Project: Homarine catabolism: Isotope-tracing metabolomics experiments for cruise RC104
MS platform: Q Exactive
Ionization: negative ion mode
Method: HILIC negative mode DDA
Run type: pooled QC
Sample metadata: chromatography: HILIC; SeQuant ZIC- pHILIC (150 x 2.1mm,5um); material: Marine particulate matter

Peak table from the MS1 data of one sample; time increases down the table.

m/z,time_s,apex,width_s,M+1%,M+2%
78.958,808,1.2e4,26,-,-
61.001,810,8.9e4,6,-,-
122.966,810,2.5e4,82,-,-
333.854,810,1.4e4,8,-,-
121.028,811,7.9e4,23,-,-
137.027,811,3.1e4,20,-,-
259.022,811,3.1e4,29,-,-
298.903,811,2.1e4,37,-,-
61.017,812,7.7e4,13,-,-
89.023,812,3.0e4,37,-,-
259.141,812,2.9e4,16,-,-
212.237,812,2.1e4,10,-,-
145.051,813,9.2e4,21,-,-
80.964,813,6.9e4,201,-,-
211.279,813,4.8e4,9,-,-
212.132,813,3.4e4,8,-,-
66.008,813,3.0e4,28,-,-
211.912,813,1.9e4,20,-,-
82.005,813,1.6e4,18,-,-
100.003,813,1.5e4,26,-,-
120.019,813,1.3e4,26,-,-
61.018,815,6.2e4,11,-,-
142.962,815,2.3e4,33,-,-
274.909,815,1.9e4,49,-,-
109.076,815,1.7e4,46,-,-
115.002,816,5.2e4,23,-,-
345.861,816,1.6e4,25,-,-
338.896,817,2.7e4,65,-,-
220.916,817,2.2e4,33,-,-
203.928,817,1.8e4,17,-,-
313.376,817,1.3e4,15,-,-
80.010,819,2.9e4,110,-,-
189.954,819,1.6e4,66,-,-
191.057,819,1.3e4,16,-,-
61.004,819,1.3e4,27,-,-
172.916,820,2.0e4,49,-,-
324.883,820,1.2e4,16,-,-
61.001,822,1.1e5,13,-,-
133.032,822,2.6e4,65,-,-
100.039,823,2.5e4,32,-,-
245.914,823,2.4e4,15,-,-
304.887,823,1.6e4,21,-,-
116.958,823,1.5e4,70,-,-
256.947,824,2.6e4,82,-,-
184.062,824,1.4e4,9,-,-
372.872,826,1.7e4,31,-,-
380.853,826,1.7e4,21,-,-
164.939,827,8.0e4,110,-,-
150.958,827,5.7e4,60,-,-
356.894,827,1.8e4,8,-,-
166.061,827,1.7e4,22,-,-
135.982,827,1.5e4,37,-,-
156.056,827,1.4e4,20,-,-
188.954,829,8.4e4,83,-,-
149.962,829,5.5e4,50,-,-
92.049,829,2.7e4,193,-,-
141.965,829,2.2e4,13,-,-
289.033,829,1.9e4,9,-,-
92.032,829,1.4e4,10,-,-
103.039,829,1.4e4,27,-,-
135.029,830,2.1e4,21,-,-
273.925,830,1.9e4,17,-,-
139.050,830,1.7e4,32,-,-
230.967,830,1.7e4,85,-,-
305.387,830,1.4e4,10,-,-
262.907,831,1.5e4,63,-,-
365.857,831,1.4e4,31,-,-
274.922,832,2.3e4,72,-,-
221.154,832,1.3e4,25,-,-
232.924,834,1.6e4,13,-,-
136.862,834,1.5e4,32,-,-
133.059,835,1.7e4,23,-,-
276.890,835,1.4e4,11,-,-
296.388,835,1.2e4,8,-,-
222.929,836,1.0e5,110,-,-
61.001,836,8.5e4,7,-,-
211.917,836,2.5e4,46,-,-
261.891,836,1.2e4,31,-,-
158.007,838,4.8e4,188,-,-
121.028,838,3.8e4,5,-,-
265.910,838,2.1e4,36,-,-
306.900,838,1.9e4,58,-,-
282.898,838,1.5e4,63,-,-
239.140,838,1.5e4,20,-,-
187.930,838,1.3e4,26,-,-
224.907,838,1.2e4,31,-,-
214.933,839,6.9e4,81,-,-
283.880,839,4.1e4,60,35,-
66.008,840,2.8e4,25,-,-
94.003,840,2.0e4,16,-,-
61.026,840,1.7e4,34,-,-
127.050,840,1.7e4,12,-,-
162.959,840,1.5e4,85,-,-
151.062,840,1.3e4,28,-,-
246.930,841,2.1e4,55,-,-
238.907,841,2.0e4,35,-,-
284.268,841,1.5e4,52,-,-
117.927,841,1.4e4,25,-,-
236.914,844,1.5e4,23,-,-
141.000,845,6.5e4,15,-,-
275.891,845,2.5e4,30,-,-
327.863,845,1.5e4,27,-,-
139.050,845,1.5e4,27,-,-
232.896,845,1.3e4,18,-,-
131.035,847,7.1e4,18,-,-
171.067,847,5.9e4,15,-,-
144.056,847,4.4e4,7,-,-
93.008,847,4.3e4,9,-,-
90.008,847,3.3e4,15,-,-
61.998,847,3.0e4,54,-,-
135.055,847,2.5e4,18,-,-
172.062,847,2.5e4,10,-,-
96.008,847,2.3e4,19,-,-
89.013,847,2.3e4,9,-,-
146.035,847,2.2e4,14,-,-
202.073,847,2.0e4,15,-,-
120.019,847,2.0e4,23,-,-
117.019,847,1.8e4,12,-,-
164.046,847,1.7e4,28,-,-
119.060,847,1.7e4,24,-,-
216.089,847,1.6e4,66,-,-
191.057,847,1.6e4,9,-,-
184.062,847,1.5e4,21,-,-
238.888,847,1.5e4,46,-,-
112.039,847,1.5e4,41,-,-
161.082,847,1.3e4,20,-,-
94.963,848,6.3e4,128,-,-
212.133,848,2.6e4,12,-,-
274.909,850,1.8e4,36,-,-
156.056,850,1.4e4,22,-,-
256.890,851,6.5e4,86,-,-
208.949,851,4.4e4,87,-,-
207.953,851,3.7e4,39,-,-
241.895,851,3.5e4,33,-,-
262.901,851,2.4e4,67,-,-
294.877,851,2.0e4,47,-,-
235.121,851,2.0e4,149,-,-
274.881,851,1.8e4,60,-,-
110.023,851,1.8e4,23,-,-
284.879,851,1.7e4,13,-,-
264.943,851,1.3e4,7,-,-
96.984,851,1.2e4,7,-,-
141.000,853,6.4e4,15,-,-
131.035,853,5.2e4,5,-,-
174.940,853,4.9e4,22,-,-
253.902,853,4.3e4,47,-,-
190.951,853,1.7e4,43,-,-
172.976,854,7.0e4,110,-,-
259.022,854,5.5e4,20,-,-
280.905,854,5.3e4,92,-,-
121.028,854,3.0e4,16,-,-
149.008,855,3.8e4,19,-,-
295.887,855,2.1e4,18,-,-
323.872,855,1.2e4,20,-,-
314.881,856,4.8e4,102,36,-
211.280,856,2.5e4,28,-,-
322.862,856,1.7e4,36,-,-
135.030,856,1.4e4,20,-,-
324.854,856,1.2e4,11,-,-
303.876,857,2.2e4,23,-,-
380.853,857,2.0e4,22,-,-
244.903,857,1.9e4,28,-,-
324.883,857,1.6e4,5,-,-
336.862,857,1.6e4,37,-,-
374.836,857,1.3e4,27,-,-
288.902,857,1.3e4,8,-,-
221.154,857,1.3e4,27,-,-
272.924,859,6.1e4,101,-,-
222.914,859,5.5e4,93,-,-
245.914,859,2.1e4,25,-,-
254.901,859,1.7e4,15,-,-
223.930,859,1.6e4,14,-,-
100.003,859,1.4e4,31,-,-
190.918,860,8.6e4,111,-,-
188.954,860,8.5e4,17,-,-
286.888,860,3.6e4,13,-,-
291.869,860,2.3e4,57,-,-
312.875,860,1.7e4,8,-,-
250.894,860,1.6e4,24,-,-
154.086,860,1.3e4,17,-,-
180.957,862,6.7e4,103,-,-
61.016,862,3.0e4,10,-,-
100.984,863,9.8e4,188,-,-
206.162,863,1.8e4,190,-,-
353.850,863,1.6e4,33,-,-
144.974,864,3.1e4,159,-,-
118.008,864,1.6e4,38,-,-
128.034,866,1.9e4,7,-,-
212.124,866,1.8e4,20,-,-
210.907,867,7.9e4,5,-,-
176.932,867,5.9e4,6,-,-
226.885,868,3.4e4,5,-,-
115.039,868,2.8e4,13,-,-
98.948,868,2.1e4,41,-,-
163.062,869,8.9e4,6,-,-
123.055,869,8.8e4,11,-,-
107.024,869,8.7e4,5,-,-
95.024,869,7.9e4,6,-,-
131.035,869,7.9e4,6,-,-
110.035,869,7.3e4,5,-,-
121.040,869,5.6e4,8,-,-
90.008,869,5.4e4,4,-,-
147.067,869,5.2e4,6,-,-
161.046,869,4.3e4,5,-,-
143.915,869,3.6e4,8,-,-
198.078,869,3.5e4,5,-,-
108.055,869,2.3e4,8,-,-
149.046,871,4.8e4,3,-,-
148.112,872,4.4e4,54,-,-
61.015,878,1.1e5,10,-,-
76.969,884,9.9e4,20,-,-
81.952,887,9.7e4,8,-,-
283.264,889,1.0e5,13,-,-
73.028,890,1.1e5,9,-,-
61.026,891,8.1e4,12,-,-
217.897,891,8.0e4,12,-,-
283.636,893,4.8e4,22,-,-
141.000,894,9.0e4,67,-,-
87.044,895,6.1e4,12,-,-
80.916,896,5.7e4,8,-,-
134.915,897,4.9e4,12,-,-
107.024,898,6.9e4,9,-,-
212.018,899,4.2e4,9,-,-
154.965,900,8.9e4,14,-,-
212.131,900,4.1e4,26,-,-
68.013,902,9.0e4,12,-,-
88.003,902,3.4e4,26,-,-
283.631,902,2.9e4,13,-,-
146.024,903,3.5e4,13,-,-
450.792,905,3.5e4,7,-,-
108.936,905,2.1e4,29,-,-
352.824,906,3.2e4,8,-,-
450.779,906,2.3e4,6,-,-
145.051,907,9.9e4,8,-,-
211.281,907,5.2e4,14,-,-
146.071,907,3.0e4,4,-,-
352.811,907,2.8e4,19,-,-
149.008,907,2.3e4,5,-,-
125.898,907,1.5e4,21,-,-
288.832,908,2.2e4,31,-,-
111.008,908,1.9e4,8,-,-
120.937,908,1.4e4,28,-,-
192.909,910,4.5e4,6,-,-
137.940,910,3.7e4,34,-,-
132.867,910,3.0e4,41,-,-
374.793,910,1.6e4,21,-,-
125.899,910,1.5e4,34,-,-
112.998,910,1.2e4,26,-,-
272.854,911,3.9e4,25,-,-
256.877,911,2.0e4,21,-,-
209.009,911,1.3e4,9,-,-
238.879,912,4.5e4,32,-,-
254.856,912,4.1e4,32,-,-
336.846,912,3.3e4,12,-,-
175.024,914,2.2e4,12,-,-
358.829,914,1.6e4,22,-,-
356.824,914,1.4e4,22,-,-
105.045,915,1.1e5,8,-,-
118.040,915,8.1e4,8,-,-
157.051,915,6.6e4,7,-,-
159.067,915,5.6e4,21,-,-
211.280,915,4.3e4,17,-,-
119.024,915,3.7e4,7,-,-
125.035,915,3.6e4,16,-,-
149.046,915,3.4e4,8,-,-
186.078,915,3.2e4,12,-,-
160.051,915,3.1e4,7,-,-
146.071,915,2.7e4,8,-,-
312.847,915,2.5e4,41,-,-
212.025,915,1.5e4,16,-,-
122.035,916,1.1e5,7,-,-
163.062,916,9.8e4,7,-,-
131.035,916,9.6e4,7,-,-
133.051,916,9.3e4,7,-,-
130.040,916,7.4e4,8,-,-
171.067,916,6.3e4,7,-,-
93.008,916,4.7e4,7,-,-
90.009,916,4.5e4,8,-,-
108.019,916,4.1e4,9,-,-
135.055,916,3.7e4,6,-,-
133.040,916,3.3e4,7,-,-
172.062,916,3.1e4,8,-,-
161.046,916,2.9e4,5,-,-
190.073,916,2.7e4,5,-,-
177.077,916,2.6e4,12,-,-
212.905,916,1.6e4,15,-,-
210.078,916,1.5e4,16,-,-
117.091,916,1.4e4,12,-,-
122.071,916,1.4e4,8,-,-
203.093,916,1.3e4,9,-,-
392.792,916,1.2e4,9,-,-
78.918,918,2.7e4,54,-,-
92.959,918,1.7e4,46,-,-
61.026,918,1.2e4,8,-,-
121.028,920,3.0e4,16,-,-
214.081,921,1.1e5,15,-,-
370.837,921,1.4e4,25,-,-
210.908,923,7.1e4,71,17,-
216.909,923,7.0e4,20,-,-
336.834,923,1.7e4,22,-,-
284.268,923,1.7e4,133,-,-
278.871,923,1.3e4,37,-,-
296.869,924,1.6e4,33,-,-
211.909,924,1.4e4,22,-,-
94.040,926,1.3e4,24,-,-
61.115,927,6.3e4,12,-,-
107.024,927,5.8e4,8,-,-
192.909,928,6.2e4,23,-,-
226.885,928,3.9e4,53,-,-
234.923,928,2.2e4,65,-,-
98.948,928,2.0e4,28,-,-
212.026,928,1.4e4,20,-,-
63.991,928,1.2e4,45,-,-
268.899,929,2.5e4,47,-,-
238.891,929,2.0e4,28,-,-
212.123,929,1.7e4,37,-,-
176.932,931,7.6e4,74,-,-
158.934,931,3.2e4,61,-,-
131.035,934,6.6e4,7,-,-
276.880,934,3.1e4,51,-,-
212.018,935,3.3e4,34,-,-
193.072,936,1.8e4,9,-,-
191.093,936,1.6e4,7,-,-
228.089,936,1.6e4,12,-,-
76.003,936,1.5e4,15,-,-
61.017,938,4.5e4,8,-,-
96.976,938,2.2e4,4,-,-
252.921,938,1.3e4,48,-,-
212.237,939,1.5e4,9,-,-
294.849,939,1.2e4,9,-,-
211.280,940,3.8e4,15,-,-
258.882,940,2.2e4,42,-,-
212.026,941,1.6e4,25,65,-
61.016,943,2.4e4,11,-,-
292.858,943,2.0e4,57,-,-
242.904,943,1.7e4,58,-,-
240.871,943,1.4e4,13,-,-
150.937,943,1.4e4,12,-,-
114.901,943,1.3e4,76,-,-
194.905,943,1.3e4,34,-,-
134.894,944,1.4e4,20,-,-
196.928,944,1.3e4,45,-,-
143.915,945,5.3e4,79,-,-
61.036,945,2.9e4,25,-,-
137.035,947,3.5e4,9,-,-
172.062,947,2.8e4,14,-,-
183.067,947,2.0e4,5,-,-
107.037,947,1.9e4,14,-,-
162.078,947,1.8e4,43,-,-
142.040,947,1.8e4,10,-,-
84.027,947,1.5e4,7,-,-
131.035,948,9.8e4,12,-,-
107.043,948,9.1e4,22,-,-
159.067,948,6.3e4,18,-,-
90.008,948,4.5e4,28,-,-
173.083,948,3.2e4,9,-,-
119.060,948,2.1e4,50,-,-
191.093,948,1.9e4,22,-,-
210.078,948,1.8e4,25,-,-
174.066,948,1.6e4,38,-,-
67.029,948,1.5e4,37,-,-
158.072,948,1.3e4,10,-,-
149.054,948,1.3e4,17,-,-
179.057,948,1.3e4,26,-,-
214.081,949,1.1e5,18,-,-
199.170,949,1.5e4,197,-,-
61.017,952,4.2e4,20,-,-
94.963,953,5.7e4,154,-,-
212.017,953,3.5e4,26,-,-
131.035,954,8.9e4,6,8,-
194.930,954,4.9e4,68,-,-
111.019,954,3.5e4,37,-,-
137.940,954,2.0e4,23,-,-
100.003,954,1.9e4,65,-,-
132.983,956,1.1e5,44,-,-
61.026,956,1.7e4,31,-,-
132.019,956,1.4e4,61,-,-
211.281,958,4.0e4,18,-,-
212.873,958,3.9e4,29,-,-
212.133,958,3.0e4,17,-,-
112.039,958,1.9e4,16,-,-
204.088,958,1.7e4,15,-,-
122.071,958,1.4e4,12,-,-
93.008,960,5.4e4,18,-,-
94.003,960,2.3e4,16,-,-
135.030,960,2.2e4,11,-,-
178.061,960,2.0e4,8,-,-
164.082,960,1.9e4,26,-,-
84.019,960,1.7e4,26,-,-
76.003,960,1.6e4,24,-,-
158.035,960,1.6e4,8,-,-
106.942,960,1.5e4,175,-,-
94.913,960,1.4e4,69,-,-
144.056,961,4.0e4,12,-,-
250.901,961,1.7e4,46,-,-
95.060,961,1.6e4,49,-,-
200.094,961,1.5e4,35,-,-
280.885,963,1.3e4,8,-,-
93.045,964,1.3e4,15,-,-
284.876,965,1.7e4,37,-,-
